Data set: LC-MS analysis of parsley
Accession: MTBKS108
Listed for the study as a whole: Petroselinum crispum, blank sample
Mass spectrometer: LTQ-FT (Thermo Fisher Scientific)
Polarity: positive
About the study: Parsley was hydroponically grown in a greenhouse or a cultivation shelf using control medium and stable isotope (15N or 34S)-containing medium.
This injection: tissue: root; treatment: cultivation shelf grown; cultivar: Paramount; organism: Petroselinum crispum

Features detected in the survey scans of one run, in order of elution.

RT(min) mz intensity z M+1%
62.17 548.2439 4.9e5 1 31
62.17 614.3071 3.9e5 - -
62.17 964.8255 3.5e5 - -
62.17 691.0928 3.3e5 - -
62.17 552.8777 3.2e5 - -
62.17 962.2456 3.1e5 - -
62.17 519.2120 3.0e5 1 32
62.17 562.9522 2.9e5 - -
62.17 517.7181 2.9e5 - -
62.17 843.0972 2.8e5 - -
62.17 750.2045 2.7e5 - -
62.17 1131.4363 2.6e5 1 69
62.17 967.4190 2.6e5 - -
62.17 516.9743 2.5e5 - -
62.17 614.7400 2.4e5 - -
62.17 1120.6128 2.3e5 - -
62.17 747.0898 2.3e5 - -
62.17 959.6794 2.3e5 - -
62.17 562.0729 2.3e5 - -
62.17 560.3227 2.2e5 - -
62.17 561.1964 2.2e5 - -
62.17 612.6470 2.2e5 - -
62.17 502.6167 2.1e5 - -
62.17 1127.6354 2.1e5 - -
62.17 677.0213 2.0e5 - -
62.17 1122.3598 1.9e5 - -
62.17 675.7502 1.9e5 - -
62.17 789.8147 1.8e5 - -
62.17 481.1347 1.7e5 - -
62.17 1382.1381 1.7e5 - -
62.17 518.8377 1.6e5 - -
62.17 394.9159 1.6e5 - -
62.17 563.8342 1.5e5 - -
62.17 1125.8711 1.4e5 - -
62.20 1131.5037 5.3e6 1 66
62.20 1414.1289 2.3e5 2 189
62.20 1124.1128 2.2e5 - -
62.20 748.6439 1.9e5 - -
62.20 673.2218 1.9e5 - -
62.20 274.1036 1.8e5 - -
62.20 847.0663 1.5e5 - -
62.20 1105.7289 1.5e5 - -
62.20 273.1309 1.4e5 - -
62.23 614.3181 2.9e5 - -
62.23 691.1063 2.5e5 - -
62.23 552.8924 2.3e5 - -
62.23 502.6309 1.5e5 - -
62.23 789.8303 1.5e5 - -
62.26 552.8856 2.5e5 - -
62.26 502.6248 1.7e5 - -
62.29 691.1225 2.0e5 - -
62.34 782.3126 4.2e5 1 36
62.39 262.2164 1.8e5 1 13
62.64 262.2164 4.8e5 1 14
63.03 598.2786 2.1e5 1 28
63.15 782.3085 6.5e5 1 32
63.22 509.2308 8.2e5 1 21
63.25 578.2528 2.2e5 1 24
63.41 741.2825 1.5e5 1 35
63.51 725.2880 1.9e5 1 36
63.69 566.2521 7.1e5 1 25
64.20 624.2942 3.0e5 1 26
64.37 782.3090 3.8e5 1 32
64.59 380.1882 3.9e6 1 16
64.66 316.2844 3.1e5 1 17
64.66 1336.6880 2.0e5 1 86
64.76 501.1444 6.9e5 1 18
64.76 974.5324 2.3e5 1 54
64.76 957.5057 2.0e5 1 50
65.13 568.2680 4.4e5 1 26
65.20 596.2628 3.3e5 1 26
65.47 564.2368 2.3e5 1 24
65.50 566.2524 2.5e5 1 29
66.13 750.3360 1.0e6 1 33
66.44 566.2525 1.5e5 1 27
66.51 385.3209 3.1e5 1 24
67.42 634.3138 6.5e6 1 27
67.45 634.2973 2.3e5 1 34
67.45 632.3004 1.4e5 1 36
67.74 564.2368 3.5e5 1 27
67.74 621.2948 2.2e5 1 30
67.93 577.2385 4.7e5 1 29
68.28 627.2213 6.6e5 1 35
68.84 550.2573 6.0e5 1 25
69.05 579.2543 2.3e5 1 29
69.25 622.2782 6.3e5 1 29
69.42 552.2729 7.6e5 1 28
69.48 712.3104 2.9e5 1 33
69.84 634.3139 8.3e6 1 26
69.87 632.3008 2.4e5 1 26
70.13 614.3177 2.2e5 - -
70.16 962.2452 2.1e5 - -
70.16 1374.1401 1.8e5 2 170
70.16 614.3340 1.7e5 - -
70.16 552.9012 1.7e5 - -
70.16 1120.6117 1.5e5 - -
70.16 1124.1137 1.5e5 - -
70.16 403.2052 1.5e5 1 38
70.16 1127.6372 1.4e5 - -
70.19 550.2567 1.1e8 1 22
70.19 1099.5124 3.6e6 1 61
70.19 1100.0152 3.9e5 1 34
70.19 475.2267 3.4e5 1 24
70.19 421.2160 3.4e5 1 27
70.19 843.0972 2.5e5 - -
70.19 519.2122 2.4e5 1 26
70.19 562.9526 2.3e5 - -
70.19 517.7176 2.3e5 - -
70.19 614.3085 2.1e5 - -
70.19 967.4211 1.9e5 - -
70.19 614.7409 1.9e5 - -
70.19 750.2050 1.9e5 - -
70.19 516.9736 1.8e5 - -
70.19 562.0730 1.8e5 - -
70.19 552.8709 1.7e5 - -
70.19 110.0538 1.6e5 - -
70.19 560.3218 1.5e5 - -
70.19 747.0887 1.5e5 - -
70.19 748.6435 1.5e5 - -
70.19 675.7509 1.4e5 - -
70.19 275.1465 1.4e5 - -
70.22 964.8261 2.4e5 - -
70.22 552.8903 2.1e5 - -
70.22 561.1960 1.7e5 - -
70.22 959.6778 1.7e5 - -
70.22 552.8791 1.7e5 - -
70.22 612.6467 1.5e5 - -
70.22 677.0226 1.5e5 - -
70.25 614.2841 1.7e5 - -
70.25 691.0830 1.6e5 - -
70.28 614.2980 1.7e5 - -
70.28 691.0684 1.6e5 - -
70.30 1111.4768 2.3e5 1 62
70.35 391.2594 1.6e5 - -
70.38 562.2224 3.5e5 1 25
70.58 648.3309 5.7e5 1 31
71.11 625.2064 1.5e5 1 39
71.14 247.0597 2.0e5 - -
71.23 389.2426 2.3e6 1 19
71.27 247.0599 1.7e5 1 16
71.47 596.2629 1.7e5 1 30
71.52 493.2360 4.9e5 1 27
71.52 217.0494 2.8e5 1 11
71.62 217.0495 2.3e5 - -
72.14 390.2271 1.9e5 1 20
72.45 387.1798 4.1e5 1 20
72.45 790.3784 3.4e5 1 46
72.45 404.2064 2.4e5 1 19
72.45 811.3084 1.9e5 1 42
73.11 614.3211 1.6e5 - -
73.20 253.0855 7.7e6 1 14
73.20 505.1639 4.5e5 1 34
73.20 614.3296 1.5e5 - -
73.20 691.1174 1.4e5 - -
73.20 843.0972 1.4e5 - -
73.23 964.8254 1.5e5 - -
73.35 655.3003 1.7e5 1 52
73.38 403.2223 2.8e5 1 24
74.19 364.1935 1.1e6 1 18
74.19 770.4403 3.1e5 1 42
74.22 407.2535 6.8e5 1 21
74.64 939.3221 1.9e5 1 57
74.84 359.2323 1.3e6 1 17
74.84 739.4397 2.0e5 1 50
74.84 717.4585 1.9e5 1 40
75.14 317.1017 3.9e5 1 16
75.20 449.2166 3.5e5 1 24
75.25 698.3462 5.2e5 1 38
75.33 287.0910 1.5e6 1 13
75.55 746.2803 2.2e5 1 41
75.58 535.1958 3.8e5 1 30
75.58 517.1853 2.1e5 1 36
75.81 939.3223 1.6e5 1 54
76.02 679.3887 8.1e5 1 31
76.02 696.4160 3.2e5 1 30
76.02 661.3790 2.1e5 1 32
76.32 417.1901 1.5e6 1 19
76.32 435.2008 7.2e5 1 22
76.32 833.3744 2.1e5 1 53
76.32 452.2278 2.1e5 1 27
76.35 886.4216 2.7e5 1 50
76.35 399.1801 1.6e5 1 21
76.38 939.3230 1.5e5 1 52
76.45 715.2744 3.8e5 1 38
76.45 700.3625 1.9e5 1 35
77.04 962.3804 1.5e5 1 49
78.17 419.2538 3.7e5 1 23
78.30 627.2215 1.5e6 1 32
78.33 478.2917 3.9e6 1 19
78.33 1104.5100 2.0e5 1 63
78.33 955.5800 1.9e5 1 54
78.36 337.2736 2.1e5 1 23
78.39 359.2327 4.2e5 1 18
78.98 403.2221 7.2e5 1 20
79.60 1056.4670 4.0e5 1 54
79.71 478.2918 1.7e6 1 20
81.57 520.3384 8.8e6 1 20
81.57 1039.6737 8.2e5 1 55
82.39 939.3219 2.1e5 1 59
82.65 271.0963 3.3e5 1 16
82.90 373.2480 1.7e6 1 21
83.11 824.4147 6.5e5 1 41
83.14 520.3385 5.2e6 1 22
83.24 1039.6745 2.1e5 1 59
83.78 454.2921 1.1e6 1 17
84.24 522.2821 4.9e5 1 22
84.67 345.2532 7.3e5 1 19
84.71 689.4997 1.5e5 1 44
85.29 343.2373 5.9e6 1 16
85.29 685.4676 1.7e6 1 39
85.67 451.2839 1.5e5 1 32
85.81 233.0443 1.8e5 - -
86.06 233.0443 6.0e5 1 12
86.09 301.1067 1.0e6 1 16
86.12 233.0443 5.8e5 - -
86.85 1040.4733 3.4e5 1 58
86.90 244.0602 2.7e5 1 18
86.93 614.3192 2.1e5 - -
86.95 614.3290 1.5e5 - -
87.00 272.0996 2.1e5 - -
87.00 560.1591 1.6e5 2 81
87.02 271.0964 1.3e6 1 17
87.02 614.2927 2.5e5 - -
87.02 552.8645 2.1e5 - -
87.02 691.0752 2.0e5 - -
87.05 244.0604 5.2e5 1 14
87.05 614.3030 2.8e5 - -
87.05 691.0894 2.5e5 - -
87.05 552.8739 2.4e5 - -
87.05 487.3482 1.9e5 - -
87.05 502.6140 1.6e5 - -
87.07 203.0339 9.5e5 1 18
87.07 203.0330 5.7e5 - -
87.07 755.4309 3.9e5 - -
87.07 989.6946 3.8e5 - -
87.07 614.3124 3.8e5 - -
87.07 552.8812 3.3e5 - -
87.07 691.1017 3.0e5 - -
87.07 573.3726 2.2e5 1 56
87.07 502.6200 2.1e5 - -
87.07 1127.6363 2.1e5 - -
87.07 748.6437 1.9e5 - -
87.07 394.9184 1.6e5 - -
87.09 640.4153 4.3e5 - -
87.09 1023.7276 2.3e5 - -
87.09 244.0591 2.2e5 - -
87.09 519.2120 2.2e5 2 56
87.09 1120.6129 2.1e5 - -
87.09 560.3223 2.1e5 - -
87.09 1122.3605 1.7e5 - -
87.09 1083.7238 1.5e5 - -
87.09 485.3317 1.5e5 1 41
87.12 969.6760 3.5e6 1 74
87.12 913.6513 4.3e5 1 64
87.12 672.4861 4.2e5 1 35
87.12 859.5672 3.6e5 - -
87.12 964.8252 3.5e5 - -
87.12 517.7179 3.5e5 - -
87.12 653.4718 3.2e5 1 48
87.12 823.5458 3.2e5 1 64
87.12 1229.8557 2.9e5 1 83
87.12 691.1189 2.6e5 - -
87.12 508.3575 2.5e5 - -
87.12 959.6786 2.4e5 - -
87.12 750.2045 2.4e5 - -
87.12 788.5528 2.3e5 1 19
87.12 768.5060 2.1e5 1 46
87.12 992.6934 2.1e5 - -
87.12 612.6468 1.9e5 - -
87.12 398.2479 1.9e5 1 28
87.12 470.3416 1.8e5 1 46
87.12 502.6328 1.7e5 - -
87.12 562.0730 1.5e5 - -
87.12 789.8467 1.5e5 - -
87.14 727.5068 9.7e6 1 52
87.14 485.3411 3.1e6 1 32
87.14 745.5191 2.2e6 1 49
87.14 709.4983 2.1e6 1 51
87.14 599.3883 1.7e6 1 49
87.14 987.6877 1.5e6 1 74
87.14 526.3680 1.3e6 1 40
87.14 503.3519 7.9e5 - -
87.14 1211.8445 5.9e5 1 94
87.14 1028.7147 4.0e5 1 82
87.14 614.3399 2.9e5 - -
87.14 552.9070 2.7e5 - -
87.14 673.2216 2.3e5 - -
87.14 967.4193 2.2e5 - -
87.14 614.7403 2.2e5 - -
87.14 756.4349 1.9e5 1 29
87.14 815.5404 1.9e5 1 64
87.14 1454.0156 1.4e5 1 87
87.14 1004.7148 1.4e5 1 81
87.16 544.3784 1.7e6 1 41
87.16 841.5560 8.4e5 1 69
87.16 467.3309 7.1e5 1 34
87.16 1010.7037 6.7e5 1 73
87.16 284.2008 5.9e5 1 19
87.16 581.3781 5.2e5 1 44
87.16 962.2448 3.4e5 - -
87.16 712.5095 3.2e5 1 63
87.16 1022.7245 3.2e5 - -
87.16 562.9523 3.1e5 - -
87.16 843.0970 2.6e5 - -
87.16 762.5460 2.5e5 1 55
87.16 1193.8337 2.1e5 1 76
87.16 563.8344 1.9e5 - -
87.16 677.0217 1.8e5 - -
87.16 675.7503 1.8e5 - -
87.19 768.5347 3.6e6 1 50
87.19 786.5456 1.4e6 1 58
87.19 951.6663 9.7e5 1 80
87.19 671.4825 9.0e5 - -
87.19 617.3990 4.2e5 1 47
87.19 750.5249 4.1e5 1 62
87.19 552.8897 3.0e5 - -
87.19 561.1962 2.7e5 - -
87.19 357.2212 2.7e5 1 35
87.19 860.5708 2.6e5 1 36
87.19 969.6281 2.2e5 1 68
87.19 747.0892 2.2e5 - -
87.19 573.3729 2.1e5 - -
87.19 567.3946 1.9e5 1 41
87.19 543.3622 1.9e5 1 50
87.19 502.6249 1.9e5 - -
87.19 689.4932 1.7e5 - -
87.19 789.8317 1.6e5 - -
87.19 804.5570 1.5e5 1 47
87.19 517.3458 1.4e5 - -
87.21 504.3555 3.1e5 - -
87.21 1124.1132 1.9e5 - -
87.21 895.6395 1.5e5 - -
87.23 614.2923 2.6e5 - -
87.23 552.8633 2.5e5 - -
87.23 691.0753 2.4e5 - -
87.23 641.4187 2.1e5 - -
87.25 374.2326 1.9e5 - -
87.30 614.3007 2.3e5 - -
87.30 691.0841 1.9e5 - -
87.30 552.8725 1.8e5 - -
87.30 789.8069 1.5e5 - -
87.37 396.2379 5.5e5 1 23
87.37 379.2114 4.6e5 1 21
87.37 621.3786 3.8e5 1 41
87.37 614.3228 1.5e5 - -
87.37 691.1111 1.4e5 - -
87.40 401.1934 2.4e5 1 33
87.40 417.1673 2.1e5 1 25
87.53 433.2218 2.2e5 1 25
88.01 401.1952 1.2e6 1 20
88.01 419.2060 5.7e5 1 20
88.04 436.2327 2.3e5 1 24
88.04 854.4324 1.6e5 1 47
88.78 473.2532 1.5e5 1 31
89.46 496.3387 2.9e6 1 21
89.53 991.6731 2.3e5 1 55
90.38 522.3548 5.0e5 - -
91.55 808.4200 2.0e5 1 48
91.72 473.2531 3.0e5 1 25
92.99 473.2531 3.0e5 1 29
93.32 522.3552 1.9e5 1 26
94.99 326.2112 3.9e5 1 20
97.45 328.2270 2.2e5 1 23
97.45 603.4156 1.4e5 1 39
99.48 667.6066 2.5e5 - -
99.50 640.5695 2.1e5 1 47
99.53 512.3886 2.6e5 1 34
99.53 309.2324 2.3e5 1 23
99.55 268.2058 7.5e5 1 19
99.55 697.5339 6.6e5 1 46
99.55 471.3620 5.6e5 1 30
99.55 453.3515 2.1e5 1 39
99.55 783.6469 2.0e5 1 55
99.55 738.5607 1.9e5 1 53
99.55 715.5452 1.7e5 1 55
99.61 666.6031 6.3e5 - -
99.61 643.5876 2.5e5 - -
99.64 639.5564 1.8e5 - -
100.15 610.1846 1.5e5 - -
100.31 603.4160 1.5e5 1 37
100.40 467.2794 2.0e5 1 30
100.53 619.4472 4.4e5 1 37
100.69 449.2687 2.2e5 1 25
100.83 409.2737 3.8e5 1 26
100.83 426.3003 2.4e5 1 31
100.83 447.2296 1.7e5 1 27
100.92 484.3056 6.1e5 1 28
100.92 950.5785 5.5e5 1 57
100.92 505.2352 1.8e5 1 33
100.92 393.2424 1.7e5 1 22
100.97 391.2627 1.9e6 1 23
100.97 436.3210 3.0e5 1 31
100.97 422.3053 2.9e5 1 31
100.97 408.2897 2.6e5 1 26
100.97 819.4756 2.0e5 1 54
100.97 413.2451 2.0e5 1 27
100.97 461.3163 1.6e5 1 30
101.00 803.5015 2.7e5 1 50
101.00 429.2190 2.5e5 1 33
101.00 798.5466 2.0e5 1 61
